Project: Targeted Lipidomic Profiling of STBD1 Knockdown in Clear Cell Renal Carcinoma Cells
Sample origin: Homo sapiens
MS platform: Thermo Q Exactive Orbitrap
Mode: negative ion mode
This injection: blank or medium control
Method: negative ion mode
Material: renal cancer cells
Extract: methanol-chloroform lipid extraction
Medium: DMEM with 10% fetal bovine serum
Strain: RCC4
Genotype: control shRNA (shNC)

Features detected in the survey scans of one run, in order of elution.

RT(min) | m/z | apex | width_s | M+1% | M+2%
9.58 | 882.5587 | 4.9e4 | 10 | - | -
9.58 | 311.2230 | 4.6e4 | 44 | - | -
9.58 | 339.2329 | 4.2e4 | 55 | - | -
9.58 | 848.5865 | 4.2e4 | 8 | - | -
9.61 | 891.5897 | 7.8e4 | 5 | - | -
9.61 | 1616.1837 | 7.7e4 | 10 | 91 | -
9.61 | 1028.5367 | 6.8e4 | 11 | - | -
9.61 | 1097.5268 | 4.0e4 | 6 | - | -
9.61 | 857.8877 | 3.8e4 | 6 | - | -
9.61 | 803.6199 | 3.8e4 | 6 | - | -
9.61 | 253.4048 | 3.2e4 | 10 | - | -
9.61 | 281.2122 | 2.4e4 | 18 | - | -
9.64 | 956.5361 | 1.0e5 | 18 | 47 | 36
9.64 | 884.5040 | 1.0e5 | 10 | 51 | -
9.64 | 1102.5412 | 7.5e4 | 15 | 65 | -
9.64 | 700.5250 | 6.6e4 | 24 | - | -
9.64 | 1024.5249 | 5.6e4 | 13 | - | -
9.64 | 960.5490 | 5.3e4 | 18 | - | -
9.64 | 806.4884 | 4.6e4 | 8 | - | -
9.64 | 890.5487 | 4.6e4 | 13 | - | -
9.64 | 1092.5084 | 3.4e4 | 8 | - | -
9.64 | 215.1649 | 3.2e4 | 44 | - | -
9.64 | 1096.5241 | 3.2e4 | 11 | - | -
9.64 | 248.8095 | 1.6e4 | 7 | - | -
9.66 | 847.5833 | 6.2e4 | 11 | - | -
9.66 | 823.5662 | 4.8e4 | 23 | - | -
9.66 | 255.1602 | 3.7e4 | 15 | - | -
9.66 | 231.8709 | 2.9e4 | 96 | - | -
9.66 | 228.1602 | 2.8e4 | 18 | - | -
9.66 | 1071.5140 | 2.1e4 | 6 | - | -
9.66 | 1160.4986 | 1.6e4 | 8 | - | -
9.69 | 933.5791 | 3.2e4 | 16 | - | -
9.69 | 1066.4967 | 2.9e4 | 8 | - | -
9.69 | 283.2281 | 2.5e4 | 39 | - | -
9.72 | 792.5183 | 1.1e5 | 8 | 55 | -
9.72 | 776.5824 | 6.6e4 | 13 | - | -
9.72 | 889.5475 | 4.9e4 | 11 | - | -
9.72 | 886.5673 | 4.9e4 | 6 | 56 | -
9.72 | 247.1186 | 3.7e4 | 88 | - | -
9.72 | 312.2053 | 2.3e4 | 10 | - | -
